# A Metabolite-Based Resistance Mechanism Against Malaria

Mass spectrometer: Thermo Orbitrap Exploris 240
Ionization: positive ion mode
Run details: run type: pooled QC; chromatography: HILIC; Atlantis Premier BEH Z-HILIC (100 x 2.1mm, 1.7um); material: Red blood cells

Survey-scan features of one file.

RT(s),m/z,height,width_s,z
930,758.450,2.2e5,12,-
930,794.103,1.9e5,18,-
930,850.054,1.7e5,12,-
930,813.268,1.6e5,21,-
930,74.060,1.6e5,252,-
930,756.299,1.4e5,13,-
930,805.793,1.2e5,22,-
930,792.208,1.1e5,6,-
931,839.165,2.0e5,12,-
931,756.351,1.3e5,28,-
932,759.200,3.7e5,8,-
932,813.215,2.0e5,11,-
932,805.369,2.0e5,14,-
932,888.466,1.5e5,25,-
932,760.247,1.5e5,6,-
932,889.113,1.3e5,5,-
933,796.474,3.1e5,7,-
933,799.944,2.7e5,22,-
933,839.776,1.9e5,21,-
933,799.787,1.8e5,8,-
933,721.526,1.8e5,8,-
933,893.586,1.8e5,11,-
933,793.891,1.6e5,15,-
933,756.750,1.6e5,6,-
933,844.999,1.5e5,12,-
933,892.703,1.4e5,11,-
933,845.774,1.2e5,6,-
934,840.666,3.3e5,11,-
934,837.274,2.3e5,9,-
934,850.614,1.9e5,6,-
934,799.735,1.3e5,13,-
934,762.447,1.2e5,7,-
934,843.109,1.2e5,11,-
934,840.388,5.8e5,11,-
934,759.702,1.8e5,25,-
934,759.850,1.5e5,6,-
934,893.645,1.5e5,15,-
935,893.760,2.2e5,27,-
935,805.740,2.2e5,5,-
935,839.443,2.1e5,13,2
935,887.583,1.6e5,7,-
935,794.526,1.4e5,6,-
935,895.702,1.2e5,11,-
936,794.893,3.4e5,7,-
936,794.840,2.7e5,10,-
936,723.383,2.3e5,13,-
936,847.108,2.3e5,20,1
936,805.477,2.1e5,8,-
936,842.998,1.9e5,13,-
936,799.838,1.8e5,15,-
936,843.165,1.4e5,6,-
936,892.762,1.2e5,10,-
936,801.994,1.1e5,9,-
936,849.052,9.9e4,7,-
936,98.961,9.2e4,12,-
937,321.700,2.2e5,6,-
937,802.155,1.9e5,14,-
937,798.684,1.9e5,5,-
937,837.496,1.7e5,17,-
937,893.700,1.7e5,24,-
937,805.846,1.6e5,9,-
937,754.951,1.5e5,9,-
937,857.870,1.2e5,7,-
937,688.684,1.1e5,9,-
938,858.504,3.1e5,10,-
938,799.892,2.7e5,6,-
938,837.885,2.7e5,12,-
938,756.500,2.3e5,9,-
938,885.577,2.1e5,10,-
938,793.840,1.4e5,6,-
938,793.629,1.4e5,12,-
938,796.631,1.0e5,6,-
939,802.418,3.1e5,28,-
939,298.187,2.5e5,9,-
939,805.529,2.1e5,23,-
939,844.885,1.8e5,9,-
939,760.147,1.5e5,9,-
939,888.998,1.5e5,7,-
940,114.066,3.5e5,345,-
940,805.687,3.1e5,12,-
940,794.998,1.8e5,4,-
940,885.634,1.6e5,6,-
940,796.579,1.6e5,10,-
940,887.938,1.4e5,6,-
940,759.998,1.3e5,14,-
940,793.363,9.5e4,4,-
941,813.215,3.0e5,8,-
941,794.577,2.7e5,7,-
941,858.170,2.7e5,11,-
941,756.650,2.4e5,8,-
941,756.600,2.4e5,8,-
941,813.057,2.2e5,7,-
941,723.192,2.1e5,6,-
941,813.110,2.1e5,10,-
941,844.055,1.8e5,7,-
941,779.882,9.4e4,11,-
942,759.201,3.5e5,6,-
942,849.880,1.1e5,8,-
943,797.685,2.4e5,35,-
943,794.102,2.2e5,6,-
943,840.888,2.2e5,10,-
943,487.213,1.3e5,5,-
944,805.583,2.8e5,6,-
944,756.400,2.5e5,12,-
944,755.048,2.2e5,11,-
944,754.449,1.4e5,8,-
945,794.630,3.4e5,4,-
945,847.052,2.6e5,17,-
945,887.233,2.6e5,14,-
945,796.526,2.2e5,6,-
946,802.207,3.1e5,20,-
946,798.316,3.0e5,18,-
946,840.054,2.5e5,20,-
946,843.443,5.3e5,26,-
946,896.525,3.3e5,19,-
946,838.554,3.0e5,16,-
946,842.721,2.8e5,12,3
946,896.877,2.7e5,23,-
946,858.281,2.6e5,9,-
946,838.665,2.3e5,5,2
946,798.685,2.3e5,4,-
946,888.763,2.1e5,15,-
946,837.666,1.3e5,7,-
947,843.276,3.6e5,6,-
947,857.569,3.0e5,54,-
947,857.669,2.7e5,35,-
947,797.790,2.6e5,15,-
947,894.349,2.2e5,6,-
947,800.260,2.1e5,12,-
947,779.334,1.9e5,18,-
947,803.419,1.6e5,11,-
947,723.145,1.5e5,8,-
948,889.704,6.5e5,5,-
948,888.115,5.0e5,12,-
948,889.586,4.6e5,33,-
948,779.426,4.4e5,14,-
948,779.518,3.8e5,5,-
948,838.274,3.7e5,6,-
948,889.646,3.5e5,22,-
948,850.112,3.4e5,20,-
948,840.111,3.1e5,9,-
948,759.151,2.8e5,14,-
948,887.880,2.8e5,6,-
948,889.467,2.8e5,20,-
948,802.681,2.6e5,5,-
948,758.201,2.5e5,10,-
948,843.220,2.0e5,7,-
948,300.201,1.2e5,361,-
949,888.291,6.0e5,10,-
949,759.552,5.3e5,16,-
949,837.997,4.4e5,19,-
949,888.940,3.4e5,9,-
949,887.172,3.1e5,12,-
949,666.069,3.0e5,9,-
949,93.482,2.9e5,71,-
949,840.778,2.7e5,12,-
949,798.946,2.7e5,9,-
949,503.318,2.5e5,7,-
949,93.494,2.4e5,53,-
949,779.882,2.3e5,15,-
949,98.981,2.1e5,15,-
949,837.219,2.1e5,23,-
949,886.351,1.9e5,6,-
949,886.526,1.9e5,8,-
949,68.241,1.8e5,6,-
949,896.172,1.7e5,7,-
949,895.526,1.6e5,6,-
949,93.457,1.6e5,28,-
950,721.383,6.2e5,14,-
950,799.105,5.7e5,5,-
950,839.721,5.2e5,12,-
950,888.351,4.9e5,10,1
950,846.831,4.9e5,7,-
950,796.315,4.8e5,11,-
950,799.527,4.6e5,12,-
950,888.173,4.5e5,14,1
950,888.055,3.8e5,17,-
950,796.526,3.6e5,7,-
950,885.577,3.6e5,12,-
950,793.944,3.2e5,44,-
950,896.820,3.1e5,20,-
950,885.405,3.0e5,8,-
950,798.422,2.9e5,13,-
950,849.218,2.8e5,6,-
950,887.761,2.7e5,10,-
950,885.692,2.7e5,10,-
950,896.936,2.6e5,26,-
950,307.083,2.5e5,7,-
950,813.057,2.4e5,18,-
950,798.527,2.4e5,15,-
950,837.164,2.3e5,17,-
950,892.821,2.3e5,32,-
950,754.298,2.2e5,6,-
950,845.607,2.0e5,8,-
950,714.642,1.7e5,8,-
950,892.528,1.7e5,15,-
950,88.550,1.5e5,52,-
950,892.705,1.4e5,18,-
951,888.881,6.0e5,6,-
951,800.050,5.2e5,12,-
